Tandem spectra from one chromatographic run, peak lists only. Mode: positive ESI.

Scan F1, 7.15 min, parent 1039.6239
[531.300,999]
[785.465,415]
[532.303,390]
[255.169,360]
[786.464,291]
[533.299,211]
[787.461,160]
[549.312,86]
[256.172,75]
[550.311,61]
[788.437,58]
[534.296,55]
[534.307,49]
[788.478,42]

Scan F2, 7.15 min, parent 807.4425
[299.134,999]
[553.287,483]
[300.130,175]
[554.258,170]
[554.293,142]
[276.147,138]
[571.303,124]
[555.271,108]
[259.133,88]
[529.299,58]
[277.152,54]
[572.295,51]
[284.109,50]
[317.151,43]

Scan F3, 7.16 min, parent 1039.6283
[531.300,999]
[785.467,575]
[255.170,528]
[532.304,492]
[786.459,365]
[533.301,245]
[787.466,157]
[534.304,82]
[549.313,78]
[788.465,66]
[256.166,64]
[505.325,57]
[196.116,53]
[803.490,44]
[505.294,43]

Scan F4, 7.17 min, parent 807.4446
[299.133,999]
[553.283,483]
[554.292,254]
[571.284,212]
[300.137,134]
[555.281,120]
[571.239,109]
[284.110,89]
[572.305,84]
[573.292,75]
[260.130,69]
[317.145,57]
[276.145,55]
[277.144,53]
[566.294,52]
[259.140,51]
[315.127,51]
[261.124,48]
[255.161,45]
[262.131,43]
[557.295,40]

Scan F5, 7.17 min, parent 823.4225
[571.245,999]
[572.252,518]
[570.248,367]
[567.239,332]
[255.165,317]
[573.243,253]
[569.245,215]
[565.256,150]
[566.255,146]
[587.221,127]
[400.141,109]
[587.267,92]
[234.122,86]
[469.139,82]
[256.177,74]
[571.359,74]
[209.164,72]
[574.233,71]
[257.174,65]
[509.184,65]
[510.177,59]
[556.187,57]
[209.097,56]
[487.198,56]
[320.087,55]
[412.157,55]
[207.071,53]
[196.124,50]
[468.127,49]
[262.234,49]
[425.037,49]
[429.077,49]
[197.131,48]
[237.144,48]
[238.169,48]
[513.185,48]

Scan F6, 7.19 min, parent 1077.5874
[569.261,999]
[587.273,787]
[823.418,578]
[570.261,290]
[824.417,278]
[588.275,254]
[825.414,130]
[589.270,107]
[571.272,78]
[571.233,61]
[827.429,59]
[591.264,53]
[567.251,52]
[259.128,41]

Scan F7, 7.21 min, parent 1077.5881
[569.260,999]
[587.274,809]
[823.427,718]
[570.266,318]
[588.275,223]
[824.430,210]
[825.437,103]
[589.274,86]
[571.267,83]
[571.213,65]
[572.226,41]

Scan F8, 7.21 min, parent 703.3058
[389.139,999]
[449.144,639]
[625.293,605]
[371.126,541]
[329.134,537]
[311.127,517]
[347.147,453]
[293.118,447]
[407.153,281]
[390.147,226]
[626.292,203]
[451.130,150]
[330.142,144]
[547.295,137]
[565.277,133]
[450.149,130]
[348.151,99]
[565.269,98]
[312.123,86]
[295.129,80]
[313.135,77]
[309.120,74]
[391.141,67]
[547.250,66]
[331.132,66]
[467.146,66]
[583.299,65]
[294.110,64]
[566.286,61]
[627.292,61]
[372.133,59]
[409.157,58]
[452.141,57]
[643.270,53]
[349.149,48]
[277.118,47]

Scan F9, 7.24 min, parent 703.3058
[389.141,999]
[449.137,746]
[625.293,482]
[293.120,462]
[347.147,424]
[329.135,397]
[311.124,362]
[407.152,279]
[371.132,258]
[565.297,228]
[626.280,213]
[313.142,138]
[450.151,127]
[451.148,116]
[331.135,109]
[547.263,102]
[348.152,93]
[390.146,92]
[583.263,92]
[330.142,90]
[408.145,90]
[277.110,89]
[391.130,85]
[372.131,84]
[312.133,80]
[467.162,80]
[373.134,79]
[643.306,69]
[295.123,68]
[309.106,66]
[548.264,66]
[627.298,65]
[409.137,56]
[349.133,55]
[264.845,54]
[299.089,52]

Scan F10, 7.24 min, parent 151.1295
[135.104,999]
[134.096,482]
[151.128,319]
[120.079,145]
[122.100,135]
[138.015,109]
[107.077,74]
[115.053,71]
[137.109,63]
[136.103,62]

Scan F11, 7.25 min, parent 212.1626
[212.162,999]
[154.084,682]
[155.086,110]
[112.041,79]
[140.068,64]
[146.001,60]
[125.008,51]
[98.027,38]
[96.076,34]

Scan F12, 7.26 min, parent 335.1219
[255.168,999]
[196.121,318]
[167.081,222]
[209.127,219]
[223.142,127]
[256.172,122]
[238.165,81]
[335.121,74]
[167.115,69]
[197.121,54]
[239.172,53]
[210.134,44]
[181.099,43]
[166.112,43]

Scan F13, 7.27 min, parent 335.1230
[255.169,999]
[196.119,592]
[256.173,407]
[209.129,385]
[167.082,311]
[335.122,237]
[223.142,185]
[210.134,180]
[238.161,172]
[239.172,115]
[195.110,109]
[153.067,106]
[98.095,99]
[197.116,90]
[237.162,85]
[168.077,76]
[257.176,67]
[224.144,63]
[179.959,53]
[199.100,51]
[209.164,48]
[181.081,47]
[138.073,45]
[125.076,43]
[211.136,41]
[167.113,41]
[182.128,41]

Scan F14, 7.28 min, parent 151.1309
[135.104,999]
[134.093,450]
[151.130,252]
[120.082,137]
[136.107,76]
[138.022,65]
[106.063,55]
[122.102,50]
[148.114,49]

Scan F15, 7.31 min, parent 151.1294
[135.104,999]
[134.096,368]
[136.107,170]
[106.056,87]
[120.083,79]
[99.006,66]
[138.012,61]
[108.081,56]
[108.019,52]
[139.012,46]
[107.078,43]
[132.080,41]

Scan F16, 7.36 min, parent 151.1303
[135.103,999]
[134.097,269]
[151.130,243]
[136.106,219]
[120.082,134]
[121.091,119]
[129.006,108]
[149.018,94]
[107.071,87]
[118.979,66]
[121.028,52]

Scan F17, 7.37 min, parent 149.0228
[135.105,999]
[134.097,308]
[120.083,213]
[136.108,188]
[149.023,160]
[94.071,76]
[138.018,75]
[119.077,64]
[121.029,56]

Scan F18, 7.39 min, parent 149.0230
[135.104,999]
[134.093,414]
[149.021,356]
[136.107,231]
[120.080,188]
[138.020,105]
[106.071,87]
[121.028,73]
[105.958,66]
[99.016,66]
[119.071,57]
[107.074,49]
[133.961,43]

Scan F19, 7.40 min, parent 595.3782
[595.378,999]
[319.210,174]
[253.066,120]
[301.140,105]
[251.117,88]
[256.135,83]
[198.095,61]
[271.158,60]
[301.104,59]
[255.170,56]
[519.470,55]

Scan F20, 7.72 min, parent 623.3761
[623.383,999]
[510.285,230]
[424.219,178]
[259.135,152]
[389.136,152]
[293.121,151]
[311.135,105]
[345.191,102]
[313.135,98]
[464.249,97]
[537.280,95]
[329.128,91]
[511.299,91]
[390.125,90]
[621.396,87]
[278.172,86]
[293.084,82]
[595.349,82]
[474.157,74]
[450.283,70]
[565.283,70]
[335.162,61]
[449.125,60]
[538.306,59]
[240.081,57]
[620.416,57]
[311.091,54]
[407.139,54]
[236.123,54]
[547.270,54]
[425.225,53]
[521.289,53]

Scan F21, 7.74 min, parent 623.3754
[623.373,999]
[329.138,211]
[311.130,199]
[347.150,173]
[345.213,150]
[301.214,127]
[424.225,125]
[547.293,122]
[293.112,117]
[389.134,111]
[329.113,102]
[511.266,99]
[537.308,97]
[236.132,92]
[449.144,90]
[259.122,82]
[538.300,77]
[407.151,71]
[511.311,68]
[196.132,67]
[510.281,65]
[621.390,56]
[521.312,54]
[595.356,54]
[188.066,53]
[346.190,53]
[150.040,53]
[295.132,53]
[466.212,53]
[567.264,53]
[371.118,51]
[565.287,51]
[277.116,50]
[511.238,50]
[253.085,48]
[390.129,47]

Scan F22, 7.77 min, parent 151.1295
[135.103,999]
[134.096,350]
[136.109,235]
[151.130,216]
[120.078,135]
[94.069,61]

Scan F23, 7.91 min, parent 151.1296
[135.104,999]
[134.096,408]
[151.130,373]
[136.108,220]
[122.095,90]
[120.081,68]
[106.059,57]
[135.028,53]
[100.010,43]

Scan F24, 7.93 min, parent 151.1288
[135.104,999]
[134.096,218]
[136.106,128]
[151.129,80]
[120.076,54]

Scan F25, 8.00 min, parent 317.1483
[238.166,999]
[209.126,609]
[239.174,485]
[317.147,436]
[223.145,345]
[167.082,340]
[195.110,177]
[196.114,156]
[195.148,146]
[210.133,131]
[153.065,128]
[162.975,128]
[179.114,115]
[125.075,110]
[229.103,108]
[111.057,105]
[181.136,101]
[167.117,99]
[180.979,87]
[211.128,85]
[285.173,79]
[182.140,71]
[154.074,64]
[139.081,63]
[181.091,61]
[167.146,56]
[240.176,53]
[240.983,52]
[168.081,51]

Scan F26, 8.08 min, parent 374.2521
[157.104,999]
[250.166,785]
[319.175,748]
[355.293,599]
[337.280,555]
[107.087,540]
[299.128,503]
[251.171,488]

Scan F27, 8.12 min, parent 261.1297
[261.130,999]
[227.581,83]

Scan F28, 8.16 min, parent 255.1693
[255.169,999]
[167.081,553]
[238.167,302]
[196.118,258]
[209.126,217]
[223.143,122]
[111.055,115]
[153.064,110]
[139.085,92]
[139.046,72]
[209.161,71]
[210.132,69]
[137.069,66]
[237.153,60]
[151.085,52]
[168.082,51]
[195.107,51]
[181.096,39]
[167.118,36]
[136.077,33]
[125.070,32]
[239.172,32]
[181.132,31]
[152.056,31]
[197.115,31]
[138.081,30]
[140.086,29]
[195.144,29]
[168.124,27]
[205.145,26]
[166.075,26]
[182.105,24]
[98.091,24]
[167.144,23]

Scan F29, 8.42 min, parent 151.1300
[135.104,999]
[134.096,283]
[151.131,232]
[136.109,166]
[120.083,95]

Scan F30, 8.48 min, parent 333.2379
[255.169,999]
[196.115,277]
[238.172,263]
[167.079,223]
[223.145,169]
[210.131,160]
[256.180,140]
[209.131,133]
[209.167,120]
[197.120,98]
[153.061,87]
[224.144,86]
[139.049,73]
[181.087,57]
[239.179,55]
[168.073,53]
[151.071,48]
[111.060,48]
[195.100,48]
[257.181,46]
[151.094,42]
[239.243,42]

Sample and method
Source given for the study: Fungi
Mass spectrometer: maXis
Study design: A collection of fungal isolates from varied environments profiled by LC-MS on a maXis instrument for the GNPS platform.
Method: maXis
Dataset: Fungi Collection
Keywords: Fungi
